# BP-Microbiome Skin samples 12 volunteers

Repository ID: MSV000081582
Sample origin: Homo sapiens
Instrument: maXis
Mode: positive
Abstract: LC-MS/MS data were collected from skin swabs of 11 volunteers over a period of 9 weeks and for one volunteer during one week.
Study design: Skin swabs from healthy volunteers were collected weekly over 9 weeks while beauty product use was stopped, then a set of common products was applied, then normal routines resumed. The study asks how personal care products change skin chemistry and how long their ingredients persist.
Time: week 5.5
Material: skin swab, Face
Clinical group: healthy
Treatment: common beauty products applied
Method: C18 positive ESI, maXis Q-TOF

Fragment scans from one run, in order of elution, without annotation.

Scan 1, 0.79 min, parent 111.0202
{87.0007=999;88.0031=941;93.0682=767;99.0105=941;106.9442=536}

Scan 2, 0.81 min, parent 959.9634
{157.0936=418;164.9151=287;188.1266=274;299.0826=313;344.0501=274;459.1166=366;619.0706=333;636.3026=366;750.1845=340;752.0914=424;788.3638=313;823.0648=294;837.8102=320;959.9718=999}

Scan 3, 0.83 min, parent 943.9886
{228.1254=305;307.9099=283;457.1591=228;458.2180=344;524.7221=261;593.8933=289;613.7005=272;706.2642=316;706.9406=244;715.5876=488;722.6564=250;785.9595=272;893.9117=278;943.9884=999}

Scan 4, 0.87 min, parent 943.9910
{257.1418=209;304.1402=305;348.9715=265;373.1932=220;481.9432=226;507.2607=305;542.8865=243;629.0071=305;658.4352=181;673.8427=209;740.0639=293;752.6418=288;901.9954=203;943.9851=999}

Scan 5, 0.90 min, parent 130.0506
{84.0063=413;84.0444=400;87.0415=407;90.0230=324;97.0196=551;111.9665=358;112.0380=338;112.0822=386;130.0473=999}

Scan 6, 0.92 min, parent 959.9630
{228.1135=999;378.1127=633;401.9645=391;625.1382=458;628.1040=491;671.0836=391;699.2646=433;713.9601=383;730.0165=541;744.5364=450;760.9805=433;795.5957=466;870.4993=416;959.9506=566}

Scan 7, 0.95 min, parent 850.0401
{228.1277=271;245.9368=308;422.8546=266;432.9208=298;433.2353=356;451.9621=298;563.9762=356;641.8141=271;673.9138=313;676.0003=266;796.9027=372;808.0035=999;809.0105=468;850.0489=643}

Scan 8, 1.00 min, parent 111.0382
{79.0155=508;87.0026=620;97.0287=999;100.0248=403;111.0387=234}

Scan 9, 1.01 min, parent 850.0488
{175.9880=181;228.1219=366;229.1195=188;236.9609=214;243.9335=192;319.9375=188;451.9397=224;563.9768=224;655.9697=221;662.0820=192;703.0554=195;807.9995=999;809.0064=333;850.0484=300}

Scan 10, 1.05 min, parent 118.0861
{104.4873=114;118.0850=999}

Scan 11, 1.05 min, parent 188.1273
{95.0462=637;96.0879=396;137.9654=52;137.9818=336;141.1003=491;146.0595=999;152.1889=146;170.0615=422;170.1094=413;170.9974=482}

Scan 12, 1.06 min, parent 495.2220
{180.0968=500;187.0237=463;228.1216=718;229.1225=490;244.0825=436;246.0867=608;262.0985=999;263.0986=454;297.1053=436;301.0313=500;308.0912=590;370.8387=472;374.1448=500;449.2219=772}

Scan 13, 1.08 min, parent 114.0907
{113.0223=421;113.0926=107;114.0651=357;114.0911=999}

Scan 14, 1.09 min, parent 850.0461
{210.1248=194;220.0690=392;227.9280=240;228.1171=187;232.9204=184;299.0512=226;401.9926=215;543.9489=212;675.9905=191;747.8874=222;807.9902=999;809.0210=198;813.2606=180;850.0513=392}

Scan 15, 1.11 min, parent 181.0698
{113.9822=741;114.9116=999;139.9807=584;141.9634=528;143.9934=135;155.0642=550;159.9692=595;162.0123=528;165.0527=382}

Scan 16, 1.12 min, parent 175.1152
{113.0566=269;116.0674=443;141.0907=999;141.9610=365;153.0434=226;157.9723=382;158.0036=478;158.1015=339;158.8423=313;159.0739=973;175.1156=382}

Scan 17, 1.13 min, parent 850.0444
{236.9638=198;246.0087=278;248.0583=214;322.9311=210;444.9028=321;451.9438=250;454.9595=238;460.9919=258;541.9414=222;595.9728=222;640.9938=226;807.9958=999;808.9948=258;850.0343=738}

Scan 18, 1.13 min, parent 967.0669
{114.1011=252;250.9157=190;299.9216=386;321.9209=216;321.9530=252;425.9304=247;678.9445=221;684.3945=216;789.9780=206;829.8813=211;873.5053=258;873.9048=283;921.9985=999;923.0122=623}

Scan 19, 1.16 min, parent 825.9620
{228.9117=188;247.9424=247;256.9247=160;296.9989=178;339.8954=188;359.8952=153;372.0184=185;392.9131=219;460.8979=150;563.9197=181;621.1931=174;687.3567=157;824.0102=185;825.9611=999}

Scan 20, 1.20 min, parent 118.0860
{118.0462=124;118.0845=999;118.2796=113}

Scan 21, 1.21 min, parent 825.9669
{249.0613=247;264.8944=237;357.9070=237;395.9494=317;428.9349=237;429.9071=257;449.9095=252;510.9518=311;535.8317=247;581.9919=311;645.0621=252;662.9773=252;698.8657=277;825.9647=999}

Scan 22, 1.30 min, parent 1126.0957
{188.0690=911;189.0765=327;205.0965=999;206.1046=302;209.0773=308;220.0603=258;454.9937=245;651.0591=408;733.5020=352;891.7609=283;922.0072=452;974.5843=264;1023.6367=358;1031.7238=289}

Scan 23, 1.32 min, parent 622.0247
{185.9405=212;247.9300=278;265.9437=166;268.9183=232;292.9254=217;331.9528=227;363.1877=182;415.9665=212;428.9595=202;455.9778=252;474.9291=242;539.9996=288;558.0082=207;622.0305=999}

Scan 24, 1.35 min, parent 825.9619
{194.1228=290;212.9205=319;229.9265=361;244.8811=205;275.8968=238;337.9886=209;464.0786=200;488.9944=219;497.8391=224;580.0556=238;693.9374=224;722.8104=314;778.9186=262;825.9662=999}

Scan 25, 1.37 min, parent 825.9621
{223.0931=346;228.9176=240;251.1045=279;263.9025=346;264.8909=229;315.9140=268;370.1648=329;537.0789=234;545.9468=229;619.0691=290;680.0325=257;823.0457=346;824.0115=246;825.9695=999}

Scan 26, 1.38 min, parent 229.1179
{86.0962=527;116.0685=555;118.0843=518;158.0265=435;182.2049=731;183.1102=999;184.0099=472;184.1070=435;195.1378=574;203.0446=537;211.0975=518;212.1045=462;218.9967=518;229.1213=860}

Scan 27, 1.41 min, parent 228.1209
{84.0427=398;118.0893=367;127.0790=460;149.0613=999;161.9693=453;183.1119=929;183.1508=476;184.1206=453;201.0018=539;204.9641=421;209.1576=765;209.1892=359;211.1030=468;228.1190=851}

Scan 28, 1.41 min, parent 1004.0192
{139.1423=491;227.0867=246;249.0612=404;289.1682=349;428.0129=428;487.1718=452;541.0994=476;702.7808=309;707.3732=444;719.8900=246;779.9122=341;864.0598=436;943.9797=999;944.9986=341}

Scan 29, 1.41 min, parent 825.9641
{245.8839=212;287.9963=244;321.9280=226;338.8993=244;382.9875=226;449.9225=285;517.1262=272;576.2747=207;581.9288=207;605.8846=262;612.2576=212;693.9394=230;822.0176=368;825.9692=999}

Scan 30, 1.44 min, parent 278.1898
{107.0839=259;113.9652=303;139.1657=44;149.0197=999;150.0285=459;163.1986=370;218.1063=422;221.1496=303;261.1223=444;267.0307=118}

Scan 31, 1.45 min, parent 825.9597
{263.9058=259;284.8807=254;337.9154=393;368.9916=373;384.9740=336;399.9821=228;400.9807=295;422.9118=243;423.0426=228;572.7247=233;675.8349=336;693.9626=368;737.0588=233;825.9658=999}

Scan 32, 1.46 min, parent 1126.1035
{175.8164=185;188.0705=714;198.9524=201;205.0946=999;205.1234=243;206.0956=453;411.9459=201;677.9865=197;836.9858=197;912.0159=248;921.9846=235;922.0338=340;923.0310=302;943.9993=189}

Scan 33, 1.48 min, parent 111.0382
{79.0172=999;87.0025=230;90.0041=261;97.0411=983}

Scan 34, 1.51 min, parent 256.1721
{83.0814=477;95.0481=432;125.1279=343;136.1384=455;141.0931=559;163.0768=350;195.9552=276;219.2116=395;221.1881=343;239.1522=999;240.1632=216;240.7828=75;241.1748=283}

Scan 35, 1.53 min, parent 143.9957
{84.9564=999;111.0428=999;116.9643=666;120.9821=999;125.9564=793;128.0736=254}

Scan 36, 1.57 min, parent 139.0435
{84.9582=999;94.0468=441;102.9701=891;115.9688=90;116.9686=405;121.0609=369}

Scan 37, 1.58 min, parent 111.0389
{79.0155=695;88.0225=755;88.0365=292;96.0059=804;99.0101=999}

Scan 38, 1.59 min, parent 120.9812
{84.2725=437;88.0235=445;90.5259=999;93.4385=234;99.5310=976;100.2077=515;102.9707=515;103.0373=445;106.6112=180;108.5328=546;109.5251=539}

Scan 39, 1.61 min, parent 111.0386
{88.0216=999;96.0040=609;99.0152=755;107.1003=390;111.0386=134}

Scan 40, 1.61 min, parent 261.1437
{133.1053=368;137.0607=298;171.1272=356;191.1100=251;198.1151=257;199.0674=263;201.1060=275;209.0770=286;227.1286=315;238.7911=567;244.1133=356;244.1351=269;244.2407=275;261.1409=999}

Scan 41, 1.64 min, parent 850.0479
{225.0035=225;237.1780=253;246.9168=217;269.9493=197;511.8640=213;543.9604=213;543.9760=288;596.8805=205;675.9664=300;676.0062=332;800.0711=209;808.0001=999;808.9875=225;810.0038=205}

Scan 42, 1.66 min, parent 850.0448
{234.0139=281;284.0259=312;299.9353=330;317.9491=312;319.9266=254;320.9265=254;348.9637=268;431.9620=227;463.0558=290;789.9652=281;807.9913=999;808.9890=277;809.9983=277;850.0452=642}

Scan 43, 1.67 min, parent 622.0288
{154.0954=329;171.1013=379;245.0866=411;265.9923=272;269.9396=285;281.9359=291;330.9393=259;331.0406=303;341.2308=316;377.0506=253;393.9699=297;454.8280=373;605.1118=360;622.0312=999}

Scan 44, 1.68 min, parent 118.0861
{118.0873=999;118.1239=293}

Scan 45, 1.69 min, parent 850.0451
{175.9917=157;230.0651=131;236.9485=131;247.9393=146;273.9521=134;337.9374=131;460.9888=194;539.2004=148;672.1760=185;675.9762=254;676.9777=208;807.9982=999;809.0175=237;850.0460=414}

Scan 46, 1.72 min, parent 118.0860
{116.9621=224;118.0547=322;118.0847=999;118.1606=116}

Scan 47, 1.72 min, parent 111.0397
{97.0332=246;98.5105=999;99.0113=109;99.5302=404;107.5142=137;111.0428=280}

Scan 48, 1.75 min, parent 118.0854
{112.9806=116;118.0857=999}

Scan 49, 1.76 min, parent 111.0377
{88.0235=933;96.0060=828;97.0294=736;99.0133=999;99.9472=355}

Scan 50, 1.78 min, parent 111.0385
{74.9741=951;87.0080=819;96.0118=999;97.0274=722;102.0368=722}

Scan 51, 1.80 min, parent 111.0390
{87.0006=337;88.0216=999;96.0079=399;97.0255=157;99.0172=365;100.0108=314;100.0327=354;106.0312=359;111.0407=292}

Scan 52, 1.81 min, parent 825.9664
{247.8892=228;259.8742=381;266.8878=282;337.9024=326;355.9688=282;445.0201=356;469.9082=232;581.9365=232;693.9760=232;695.9301=292;696.9380=237;729.0825=272;778.9243=242;825.9764=999}

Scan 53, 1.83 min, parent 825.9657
{229.9627=353;254.9848=442;256.9631=367;263.9020=401;348.1955=367;454.7518=306;470.9086=380;501.4564=347;561.9202=353;569.0014=340;582.0157=353;693.9553=428;701.3431=313;825.9673=999}

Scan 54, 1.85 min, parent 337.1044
{193.0497=908;203.0759=378;208.0809=363;212.1960=999;225.1110=832;259.1089=681;266.7548=500;275.9960=333;314.9081=621;320.1721=409;321.0976=681}

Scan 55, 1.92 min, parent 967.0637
{249.9092=311;453.9513=263;500.9449=231;644.2195=236;676.9888=285;677.9719=451;789.9716=473;817.8710=247;918.2112=269;922.0107=999;922.5898=231;922.9799=263;928.7892=263;954.0282=311}

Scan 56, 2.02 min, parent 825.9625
{266.8813=177;337.9008=193;347.0019=177;349.9595=152;381.0874=164;389.0883=145;431.9453=139;518.0352=152;520.5357=196;543.9423=133;547.1600=164;581.9362=174;598.6837=183;825.9567=999}

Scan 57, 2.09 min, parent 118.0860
{100.9534=167;118.0848=999}

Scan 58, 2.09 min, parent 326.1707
{110.0688=607;116.1145=810;143.1098=648;157.0485=689;173.1172=999;173.1460=891;177.0655=743;185.1200=594;240.9094=540;244.1321=756;278.0739=823;289.1277=702;306.2271=540;309.2353=769}

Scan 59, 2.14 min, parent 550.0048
{113.9652=518;115.9581=407;133.9967=555;191.0715=481;228.1214=511;248.9137=274;255.8742=451;337.0901=311;392.9209=437;452.0805=377;499.1750=333;526.9930=999;532.0096=333;539.0065=437}

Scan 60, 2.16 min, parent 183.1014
{97.0646=443;99.0806=285;112.9531=300;113.0609=251;113.9631=556;115.9625=305;119.0939=256;123.0883=340;125.0573=768;141.9569=236;155.1039=261;159.9680=610;165.0885=236;183.0994=999}
